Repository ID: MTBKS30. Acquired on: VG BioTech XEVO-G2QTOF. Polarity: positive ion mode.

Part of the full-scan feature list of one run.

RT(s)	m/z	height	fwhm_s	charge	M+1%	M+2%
120	198.079	6.1e2	2	-	-	-
120	141.958	4.9e2	3	-	-	-
120	325.144	7.3e2	1	-	-	-
120	176.089	6.3e2	2	-	-	-
120	165.054	8.7e2	3	-	-	-
120	363.158	6.5e2	2	-	-	-
120	173.570	6.0e2	2	-	-	-
120	144.102	5.3e2	4	-	-	-
121	355.108	7.2e2	1	-	-	-
121	241.153	6.7e2	1	-	-	-
121	137.058	5.2e2	1	-	-	-
121	164.041	4.9e2	3	-	-	-
121	173.566	5.8e2	1	-	-	-
121	202.182	1.2e3	1	-	-	-
121	544.242	7.6e2	2	-	-	-
121	319.052	4.7e2	1	-	-	-
122	222.095	1.0e3	1	-	-	-
122	303.088	6.8e2	1	-	-	-
122	353.146	4.8e2	1	-	-	-
122	468.143	7.1e2	1	-	-	-
122	202.179	5.3e2	2	-	-	-
122	355.101	6.8e2	1	-	-	-
122	318.041	5.4e2	1	-	-	-
122	468.153	1.0e3	1	-	-	-
122	371.146	5.9e2	3	-	-	-
122	433.229	4.9e2	2	-	-	-
123	169.105	1.3e3	3	-	-	-
123	309.202	5.8e2	2	-	-	-
123	306.100	9.2e2	2	-	-	-
123	319.045	6.9e2	2	-	-	-
123	303.084	1.5e3	3	1	11	-
123	480.247	1.1e3	2	-	-	-
123	325.115	5.2e2	1	-	-	-
123	145.050	1.2e3	2	-	-	-
123	85.029	7.0e2	2	-	-	-
124	229.108	1.2e3	2	-	-	-
124	318.044	6.4e2	1	-	-	-
124	163.057	5.3e2	3	-	-	-
124	433.223	5.1e2	2	-	-	-
124	209.096	4.8e2	2	-	-	-
124	582.164	6.2e2	1	1	52	-
124	400.147	1.4e3	2	-	-	-
124	480.252	7.2e2	1	1	31	-
124	127.039	8.1e2	3	-	-	-
124	319.050	7.3e2	1	-	-	-
124	319.047	6.9e2	1	-	-	-
125	172.579	1.3e3	4	2	23	-
125	85.027	4.9e2	1	-	-	-
125	400.152	1.0e3	1	-	-	-
125	605.220	9.4e2	1	1	34	-
125	233.983	8.5e2	2	-	-	-
125	327.126	7.1e2	3	-	-	-
125	318.040	6.9e2	1	-	-	-
125	476.128	1.5e3	1	-	-	-
125	303.089	1.3e3	3	-	-	-
125	432.234	8.0e2	1	-	-	-
125	158.091	5.9e2	3	-	-	-
125	197.059	1.6e3	3	-	-	-
125	251.138	8.9e2	2	-	-	-
125	166.086	5.9e2	7	-	-	-
127	397.181	5.3e2	2	-	-	-
127	271.074	1.4e3	4	-	-	-
128	182.117	1.5e3	4	-	-	-
128	209.046	5.4e2	3	-	-	-
128	190.048	6.1e2	3	-	-	-
128	606.241	9.4e2	3	-	-	-
128	411.072	7.9e2	1	-	-	-
128	181.047	1.1e3	1	-	-	-
128	209.042	4.6e2	1	-	-	-
128	293.118	1.4e3	2	-	-	-
128	345.145	1.4e3	3	-	-	-
128	197.054	4.9e2	1	-	-	-
128	150.073	8.1e2	2	2	27	-
129	311.127	1.2e3	3	1	21	-
129	606.234	1.1e3	2	-	-	-
129	225.088	4.7e2	3	-	-	-
129	308.204	6.3e2	1	-	-	-
129	169.048	4.6e2	2	-	-	-
129	356.106	1.3e3	3	1	27	-
129	190.107	6.5e2	2	-	-	-
129	411.070	1.3e3	2	1	18	-
129	411.067	1.1e3	1	-	-	-
129	370.245	6.7e2	1	1	33	-
129	371.091	4.9e2	1	-	-	-
130	353.087	1.1e3	3	1	34	-
130	197.042	4.7e2	2	-	-	-
130	488.178	7.1e2	2	-	-	-
130	313.094	4.8e2	2	-	-	-
130	253.153	6.7e2	1	-	-	-
130	179.034	5.7e2	3	-	-	-
130	328.196	1.1e3	1	-	-	-
130	321.095	1.0e3	1	-	-	-
130	337.094	6.3e2	2	-	-	-
130	139.039	7.4e2	7	-	-	-
130	321.087	5.9e2	1	-	-	-
130	371.097	7.2e2	4	-	-	-
130	139.036	7.1e2	2	-	-	-
130	426.025	5.8e2	4	-	-	-
130	400.149	1.1e3	1	-	-	-
130	129.054	5.3e2	1	-	-	-
131	373.114	7.6e2	4	-	-	-
131	147.065	7.1e2	2	-	-	-
131	321.090	4.7e2	1	-	-	-
131	798.128	4.7e2	1	-	-	-
131	181.061	6.2e2	1	-	-	-
131	337.091	5.8e2	2	-	-	-
131	259.128	1.4e3	2	-	-	-
131	353.084	5.8e2	1	-	-	-
131	356.109	1.0e3	1	-	-	-
131	467.050	7.5e2	1	-	-	-
131	373.102	5.4e2	1	-	-	-
132	259.130	1.1e3	1	-	-	-
132	322.208	6.4e2	2	-	-	-
132	356.102	6.8e2	1	-	-	-
132	414.200	5.0e2	1	-	-	-
132	308.195	9.1e2	1	1	22	-
132	224.165	7.3e2	3	1	18	-
132	345.182	4.9e2	2	-	-	-
133	164.583	6.4e2	3	-	-	-
133	250.130	1.5e3	2	-	-	-
133	115.087	4.8e2	1	-	-	-
133	345.188	5.0e2	2	-	-	-
133	178.049	5.4e2	2	-	-	-
133	427.205	5.9e2	2	-	-	-
134	125.065	1.2e3	4	-	-	-
134	235.116	1.2e3	3	-	-	-
134	308.198	7.8e2	1	-	-	-
134	123.044	1.1e3	3	-	-	-
134	307.088	4.8e2	1	-	-	-
134	307.098	5.6e2	0	-	-	-
134	400.150	9.8e2	2	-	-	-
134	235.119	5.1e2	1	-	-	-
134	181.050	6.0e2	2	-	-	-
135	167.071	6.2e2	1	-	-	-
135	141.959	4.7e2	4	-	-	-
135	232.100	8.5e2	2	-	-	-
135	171.064	6.7e2	1	-	-	-
135	427.210	5.7e2	1	-	-	-
135	605.235	8.3e2	2	-	-	-
135	327.109	5.0e2	1	-	-	-
135	373.112	9.8e2	2	-	-	-
135	157.049	8.8e2	1	-	-	-
135	138.055	7.8e2	2	-	-	-
135	261.090	5.7e2	1	-	-	-
136	305.080	5.2e2	1	-	-	-
136	192.065	1.6e3	3	-	-	-
136	138.091	6.8e2	3	-	-	-
137	308.092	6.6e2	2	-	-	-
137	149.059	4.9e2	2	-	-	-
137	131.049	7.0e2	2	1	14	-
137	373.120	4.8e2	1	-	-	-
137	121.064	1.1e3	3	-	-	-
137	362.138	5.7e2	1	-	-	-
137	542.227	1.1e3	2	-	-	-
137	181.071	5.2e2	1	-	-	-
137	181.078	7.0e2	1	-	-	-
137	355.112	4.8e2	1	-	-	-
137	542.219	8.9e2	2	-	-	-
137	261.087	1.4e3	2	1	12	-
137	249.127	5.5e2	1	-	-	-
137	137.063	4.8e2	1	-	-	-
138	135.570	6.1e2	1	-	-	-
138	198.084	9.6e2	3	-	-	-
138	362.143	7.3e2	2	-	-	-
138	308.098	7.8e2	3	-	-	-
138	137.059	7.7e2	2	-	-	-
138	165.055	1.1e3	3	-	-	-
138	415.098	4.8e2	2	-	-	-
138	355.106	6.1e2	0	-	-	-
138	181.086	8.3e2	1	-	-	-
138	158.574	5.4e2	1	-	-	-
138	128.950	5.2e2	3	-	-	-
138	158.961	1.4e3	5	-	-	-
139	261.090	1.3e3	2	-	-	-
139	181.076	5.2e2	1	-	-	-
139	245.093	1.2e3	5	-	-	-
139	252.143	1.1e3	1	-	-	-
139	290.083	6.8e2	1	-	-	-
139	138.055	5.2e2	2	-	-	-
139	619.250	4.6e2	2	-	-	-
140	414.199	8.8e2	1	-	-	-
140	210.111	7.2e2	1	-	-	-
140	290.086	6.5e2	1	-	-	-
140	556.204	8.3e2	4	-	-	-
140	361.135	4.7e2	1	-	-	-
140	305.072	6.2e2	1	-	-	-
140	158.076	6.7e2	1	-	-	-
140	308.103	6.2e2	1	-	-	-
140	279.108	1.1e3	0	-	-	-
140	120.082	4.8e2	1	-	-	-
141	308.096	1.1e3	3	-	-	-
141	355.145	8.7e2	0	-	-	-
141	483.191	6.7e2	1	-	-	-
141	279.606	5.1e2	1	-	-	-
141	130.050	6.1e2	4	-	-	-
141	245.091	1.1e3	1	-	-	-
141	427.160	5.8e2	1	-	-	-
141	247.093	5.0e2	1	-	-	-
141	111.021	4.7e2	0	-	-	-
141	210.076	4.7e2	2	-	-	-
